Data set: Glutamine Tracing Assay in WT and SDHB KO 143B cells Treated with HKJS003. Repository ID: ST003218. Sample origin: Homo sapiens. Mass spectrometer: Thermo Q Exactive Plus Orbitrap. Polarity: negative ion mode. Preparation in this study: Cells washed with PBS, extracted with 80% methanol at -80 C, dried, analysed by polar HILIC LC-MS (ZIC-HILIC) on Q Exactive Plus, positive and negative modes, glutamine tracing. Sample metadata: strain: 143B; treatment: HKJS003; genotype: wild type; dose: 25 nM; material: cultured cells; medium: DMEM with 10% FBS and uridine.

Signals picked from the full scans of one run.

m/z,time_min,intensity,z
329.094,12.51,7.5e4,-
419.988,12.51,6.4e4,1
307.069,12.51,5.4e4,1
325.080,12.52,1.4e5,-
169.123,12.54,6.0e4,-
216.853,12.56,7.0e4,-
200.173,12.56,6.0e4,-
159.893,12.56,5.3e4,-
116.079,12.58,5.3e4,-
176.941,12.61,5.5e4,-
164.115,12.63,6.2e4,-
106.048,12.66,7.5e4,-
112.003,12.66,6.9e4,-
136.891,12.68,6.1e4,-
119.043,12.73,8.9e4,-
164.057,12.73,8.7e4,-
176.065,12.73,8.5e4,-
197.058,12.73,8.1e4,-
188.082,12.73,8.1e4,-
266.116,12.73,7.5e4,-
106.043,12.73,7.4e4,-
199.098,12.73,7.3e4,-
121.059,12.73,7.2e4,-
280.096,12.73,7.0e4,-
93.000,12.73,6.8e4,-
188.046,12.73,6.2e4,-
124.014,12.73,6.0e4,-
165.066,12.73,6.0e4,-
256.096,12.73,5.9e4,-
190.081,12.73,5.9e4,-
207.052,12.73,5.7e4,-
134.054,12.73,5.6e4,-
172.970,12.73,5.4e4,-
224.058,12.73,5.3e4,-
139.061,12.73,5.2e4,-
136.990,12.73,5.2e4,-
133.065,12.75,7.7e4,-
118.950,12.78,7.0e4,-
136.949,12.78,5.9e4,-
130.058,12.78,5.2e4,-
99.044,12.80,8.4e4,-
127.039,12.80,6.2e4,-
172.105,12.80,5.6e4,-
116.042,12.83,8.2e4,-
116.079,12.83,6.7e4,-
164.115,12.85,6.0e4,-
109.003,12.87,1.3e5,-
251.105,12.87,1.1e5,-
139.014,12.87,1.1e5,-
186.042,12.87,9.6e4,-
84.027,12.87,9.4e4,-
217.084,12.87,8.3e4,-
72.992,12.87,8.3e4,-
188.046,12.87,8.3e4,-
215.057,12.87,8.2e4,-
226.110,12.87,7.3e4,-
181.072,12.87,7.3e4,-
221.068,12.87,7.0e4,-
224.058,12.87,6.8e4,-
168.077,12.87,6.7e4,-
123.067,12.87,6.7e4,-
161.913,12.87,6.4e4,-
174.030,12.87,6.2e4,-
233.105,12.87,6.0e4,-
143.045,12.87,5.9e4,-
165.030,12.87,5.8e4,-
149.060,12.87,5.7e4,-
225.078,12.87,5.3e4,-
207.052,12.87,5.2e4,-
186.157,12.92,5.7e4,-
200.173,12.92,5.1e4,-
293.064,12.95,5.5e4,-
131.081,12.97,2.8e5,-
195.086,12.97,1.9e5,-
235.079,12.97,7.5e4,-
112.998,12.97,7.1e4,-
156.041,12.97,6.9e4,-
93.000,12.97,6.5e4,-
154.946,13.02,1.2e5,-
174.107,13.02,1.0e5,-
190.081,13.04,5.3e4,-
213.089,13.07,2.9e5,-
215.068,13.07,9.3e4,-
106.036,13.07,8.8e4,-
238.085,13.07,7.9e4,-
168.077,13.07,7.4e4,-
174.030,13.07,7.4e4,-
201.041,13.07,6.9e4,-
214.110,13.07,6.5e4,-
181.051,13.07,6.4e4,-
188.046,13.07,6.3e4,-
204.077,13.07,6.3e4,-
235.084,13.07,6.0e4,-
130.050,13.07,5.9e4,-
140.071,13.07,5.9e4,-
223.083,13.07,5.7e4,-
216.052,13.07,5.5e4,-
122.054,13.07,5.2e4,-
89.036,13.11,5.9e4,-
93.000,13.14,5.9e4,-
118.950,13.16,6.7e4,-
172.970,13.19,7.1e4,-
118.932,13.19,6.2e4,-
80.010,13.19,6.0e4,-
169.123,13.19,5.9e4,-
161.913,13.19,5.7e4,-
125.060,13.19,5.5e4,-
127.039,13.19,5.5e4,-
112.998,13.19,5.4e4,-
168.077,13.21,7.9e4,-
200.173,13.21,6.3e4,-
216.854,13.23,5.9e4,-
83.013,13.26,7.1e4,-
118.008,13.26,6.5e4,-
140.034,13.26,5.9e4,-
221.104,13.26,5.4e4,-
90.922,13.26,5.3e4,-
72.992,13.28,8.6e4,-
176.941,13.28,6.2e4,-
151.070,13.28,5.7e4,-
106.036,13.31,1.1e5,-
135.038,13.31,1.1e5,-
127.075,13.31,1.0e5,-
112.003,13.31,9.9e4,-
186.042,13.31,9.5e4,-
130.094,13.31,9.1e4,-
149.071,13.31,8.4e4,-
121.003,13.31,8.1e4,-
106.044,13.31,7.7e4,-
139.061,13.31,7.2e4,-
151.039,13.31,7.0e4,-
189.089,13.31,7.0e4,-
148.070,13.31,6.9e4,-
170.072,13.31,6.8e4,-
123.067,13.31,6.2e4,-
188.065,13.31,6.1e4,-
99.008,13.31,5.9e4,-
163.025,13.31,5.3e4,-
96.019,13.31,5.3e4,-
197.083,13.33,1.0e5,-
88.003,13.33,6.9e4,-
156.031,13.33,6.8e4,-
133.065,13.33,6.7e4,-
171.031,13.33,6.2e4,-
201.041,13.33,5.8e4,-
163.069,13.33,5.6e4,-
131.083,13.36,7.9e4,-
116.042,13.36,6.8e4,-
132.031,13.38,7.8e4,-
143.045,13.40,7.3e4,-
188.082,13.43,8.0e4,-
162.041,13.43,5.2e4,-
267.100,13.45,1.4e5,-
108.032,13.45,1.2e5,-
106.048,13.45,1.1e5,-
187.081,13.45,1.0e5,-
167.045,13.45,1.0e5,-
181.051,13.45,9.9e4,-
119.043,13.45,9.7e4,-
222.078,13.45,9.7e4,-
124.014,13.45,9.2e4,-
131.043,13.45,9.1e4,-
149.082,13.45,8.9e4,-
134.054,13.45,8.8e4,-
141.020,13.45,8.4e4,-
121.059,13.45,8.3e4,-
195.067,13.45,8.1e4,-
174.030,13.45,8.1e4,-
204.052,13.45,7.6e4,-
192.089,13.45,7.6e4,-
149.071,13.45,7.5e4,-
165.066,13.45,7.1e4,-
214.109,13.45,7.0e4,-
256.096,13.45,6.5e4,-
224.058,13.45,6.4e4,-
171.030,13.45,6.4e4,-
151.070,13.45,6.2e4,-
278.116,13.45,6.2e4,-
204.077,13.45,5.2e4,-
221.104,13.45,5.1e4,-
169.123,13.48,7.0e4,-
122.054,13.48,6.9e4,-
145.040,13.48,6.8e4,-
170.072,13.48,6.4e4,-
93.028,13.48,6.3e4,-
156.031,13.48,5.8e4,-
189.089,13.48,5.6e4,-
108.027,13.48,5.5e4,-
163.070,13.48,5.2e4,-
123.067,13.50,6.6e4,-
244.120,13.50,6.2e4,-
112.936,13.52,1.3e5,-
116.079,13.52,6.0e4,-
111.008,13.52,5.1e4,-
74.992,13.55,2.6e5,-
93.000,13.55,6.5e4,-
188.065,13.55,6.4e4,-
84.989,13.55,5.6e4,-
133.991,13.55,5.4e4,-
224.916,13.60,5.7e4,-
